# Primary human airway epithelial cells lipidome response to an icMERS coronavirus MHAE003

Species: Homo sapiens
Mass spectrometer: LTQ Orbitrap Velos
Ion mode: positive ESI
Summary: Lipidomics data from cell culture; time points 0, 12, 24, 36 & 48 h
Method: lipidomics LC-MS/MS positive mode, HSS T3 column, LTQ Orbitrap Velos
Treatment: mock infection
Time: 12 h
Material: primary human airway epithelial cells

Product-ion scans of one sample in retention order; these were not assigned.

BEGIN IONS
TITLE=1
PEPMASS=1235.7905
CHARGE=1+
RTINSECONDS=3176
650.640 39
707.149 61
722.855 48
898.713 43
947.003 53
1006.227 32
1009.156 41
1084.902 32
1124.125 100
1146.521 46
1176.255 47
1200.502 67
1217.739 72
1218.385 71
END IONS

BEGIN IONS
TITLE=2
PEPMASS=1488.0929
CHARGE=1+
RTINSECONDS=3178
571.659 2
696.757 3
706.877 2
732.735 76
746.813 12
747.877 3
754.751 15
755.763 19
756.789 100
770.787 15
782.797 6
915.885 5
939.950 5
1429.575 5
END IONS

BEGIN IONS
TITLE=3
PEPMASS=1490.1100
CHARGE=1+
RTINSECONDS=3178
732.778 100
733.812 39
734.795 8
746.795 16
747.778 5
756.826 34
757.814 42
758.806 80
770.797 5
771.836 6
772.816 11
915.911 5
941.983 5
1431.509 6
END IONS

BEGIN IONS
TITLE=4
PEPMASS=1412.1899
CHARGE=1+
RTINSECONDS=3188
705.851 87
706.795 100
707.773 23
719.818 3
720.815 6
888.891 38
889.897 68
890.891 17
END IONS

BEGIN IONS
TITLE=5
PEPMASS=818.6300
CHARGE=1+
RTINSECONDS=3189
184.147 42
518.489 15
631.870 18
632.864 9
633.808 68
677.706 12
732.879 43
733.790 100
758.853 21
759.785 22
760.903 43
800.944 40
801.973 15
803.403 11
END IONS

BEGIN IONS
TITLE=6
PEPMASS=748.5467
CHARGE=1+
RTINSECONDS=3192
184.198 39
388.467 3
410.501 2
563.798 100
564.722 7
565.754 6
607.818 11
688.750 15
689.743 23
730.854 23
731.940 3
END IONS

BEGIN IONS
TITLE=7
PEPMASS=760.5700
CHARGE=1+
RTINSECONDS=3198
184.132 100
185.080 34
186.174 11
END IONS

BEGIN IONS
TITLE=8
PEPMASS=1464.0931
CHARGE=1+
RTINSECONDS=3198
706.773 9
707.779 7
732.772 90
733.768 100
734.740 20
746.799 13
747.807 15
758.813 9
759.778 16
760.786 9
915.824 5
916.906 7
942.889 12
943.888 11
END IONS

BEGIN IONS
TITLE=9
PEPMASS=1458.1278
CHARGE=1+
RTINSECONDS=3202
308.189 13
309.153 4
542.621 4
724.678 4
735.729 4
741.914 3
758.123 3
786.201 4
882.799 100
883.851 91
936.339 2
1151.607 2
1234.719 3
1320.567 2
END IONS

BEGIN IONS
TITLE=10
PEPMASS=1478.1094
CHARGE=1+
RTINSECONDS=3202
720.770 85
721.778 32
732.786 4
734.826 15
735.765 6
746.762 4
758.797 100
759.824 39
772.895 14
773.889 4
903.926 5
941.897 6
1419.416 4
1420.413 6
END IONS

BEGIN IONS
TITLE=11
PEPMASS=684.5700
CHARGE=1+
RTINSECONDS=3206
252.268 11
253.272 10
254.275 3
264.268 98
265.272 100
266.275 28
282.279 10
283.282 11
284.285 3
504.506 4
505.516 3
506.520 4
521.512 3
522.514 4
END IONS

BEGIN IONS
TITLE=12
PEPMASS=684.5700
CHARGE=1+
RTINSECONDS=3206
429.257 4
445.513 2
491.696 4
492.717 2
502.722 28
503.698 100
504.692 51
505.707 17
506.701 7
520.770 8
521.718 33
522.714 17
627.643 3
628.667 3
END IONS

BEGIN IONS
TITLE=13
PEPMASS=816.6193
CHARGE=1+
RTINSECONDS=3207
184.159 38
185.207 2
491.515 2
629.793 9
630.727 11
631.799 100
633.248 3
674.784 2
757.989 8
758.949 38
760.037 3
END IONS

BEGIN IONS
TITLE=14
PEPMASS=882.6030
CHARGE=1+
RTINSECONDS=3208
298.233 10
308.308 100
504.555 36
559.786 10
564.624 10
604.020 11
627.789 13
696.691 71
715.066 11
822.847 44
861.512 21
864.871 63
865.880 14
873.917 13
END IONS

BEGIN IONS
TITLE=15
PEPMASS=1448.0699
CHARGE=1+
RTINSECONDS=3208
690.846 29
704.914 6
715.098 10
715.852 5
716.887 100
730.861 5
732.782 60
733.864 14
746.946 9
758.795 29
760.173 5
772.996 4
916.011 4
1389.576 6
END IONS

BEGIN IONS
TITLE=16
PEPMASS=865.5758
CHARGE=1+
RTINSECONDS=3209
605.729 4
680.770 2
732.777 21
733.875 38
734.797 100
735.576 5
848.069 6
END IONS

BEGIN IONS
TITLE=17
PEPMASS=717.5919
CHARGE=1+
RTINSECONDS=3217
184.108 100
575.711 2
576.755 3
699.836 16
END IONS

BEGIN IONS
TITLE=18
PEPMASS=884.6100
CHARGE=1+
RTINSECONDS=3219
309.058 29
559.735 31
561.859 53
630.161 26
690.821 59
698.734 53
768.448 34
772.922 32
824.830 82
825.824 28
826.965 42
852.979 48
866.890 100
868.002 45
END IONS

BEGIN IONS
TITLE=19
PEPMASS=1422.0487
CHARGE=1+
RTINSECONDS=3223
669.614 8
690.886 6
691.857 5
705.898 9
708.862 4
716.871 14
717.871 12
732.761 100
758.919 9
770.679 6
997.053 6
1330.325 5
1344.717 8
1403.747 6
END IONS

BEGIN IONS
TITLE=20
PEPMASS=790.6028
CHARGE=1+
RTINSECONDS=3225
184.073 100
227.200 32
309.279 32
604.538 5
605.541 21
666.714 2
END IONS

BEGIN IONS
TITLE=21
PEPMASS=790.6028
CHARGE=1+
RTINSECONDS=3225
603.868 12
604.830 13
605.782 100
606.707 3
649.774 3
732.798 59
772.934 7
END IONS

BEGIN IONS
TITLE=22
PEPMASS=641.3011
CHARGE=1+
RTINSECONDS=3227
267.971 4
340.139 19
622.576 5
624.347 100
END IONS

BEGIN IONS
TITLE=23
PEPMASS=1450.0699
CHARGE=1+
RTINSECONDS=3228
690.735 8
692.731 8
716.754 42
717.781 60
718.862 25
732.809 100
733.756 47
734.843 9
746.855 14
758.877 25
759.858 46
760.885 36
915.871 53
917.038 23
END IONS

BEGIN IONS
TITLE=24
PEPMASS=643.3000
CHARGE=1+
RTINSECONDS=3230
267.310 33
340.150 6
341.299 5
342.059 10
623.045 3
624.973 17
626.345 100
626.990 2
END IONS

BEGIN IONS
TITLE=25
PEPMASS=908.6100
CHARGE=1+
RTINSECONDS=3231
348.374 11
579.916 9
584.837 100
603.839 26
714.983 12
722.120 22
722.741 69
746.906 19
775.959 15
820.168 13
873.253 11
877.036 12
891.078 32
892.881 10
END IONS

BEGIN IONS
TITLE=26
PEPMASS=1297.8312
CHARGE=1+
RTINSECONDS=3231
538.911 2
539.791 2
540.687 14
616.760 3
682.962 5
758.771 100
759.790 35
760.887 14
863.800 2
1007.104 3
1092.333 6
1105.360 2
1207.023 2
1280.397 2
END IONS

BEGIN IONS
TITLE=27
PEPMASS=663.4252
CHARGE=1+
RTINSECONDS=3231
109.102 3
149.096 3
184.073 7
255.232 4
307.263 14
308.266 11
309.277 8
439.203 18
495.265 95
522.524 100
550.317 5
551.330 67
606.375 3
607.392 23
END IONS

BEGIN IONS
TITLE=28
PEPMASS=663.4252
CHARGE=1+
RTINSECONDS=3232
307.368 7
522.708 42
533.502 2
551.524 14
605.640 3
606.630 15
607.586 100
644.788 5
645.829 6
END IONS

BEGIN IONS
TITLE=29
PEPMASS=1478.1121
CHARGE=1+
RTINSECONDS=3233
549.750 2
720.751 94
732.854 7
734.818 12
746.812 9
758.814 100
759.919 4
760.843 3
772.792 14
903.891 5
941.886 5
1419.411 6
END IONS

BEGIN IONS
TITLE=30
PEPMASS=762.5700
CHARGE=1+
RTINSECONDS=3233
125.000 3
184.073 100
185.076 24
186.077 22
187.081 5
END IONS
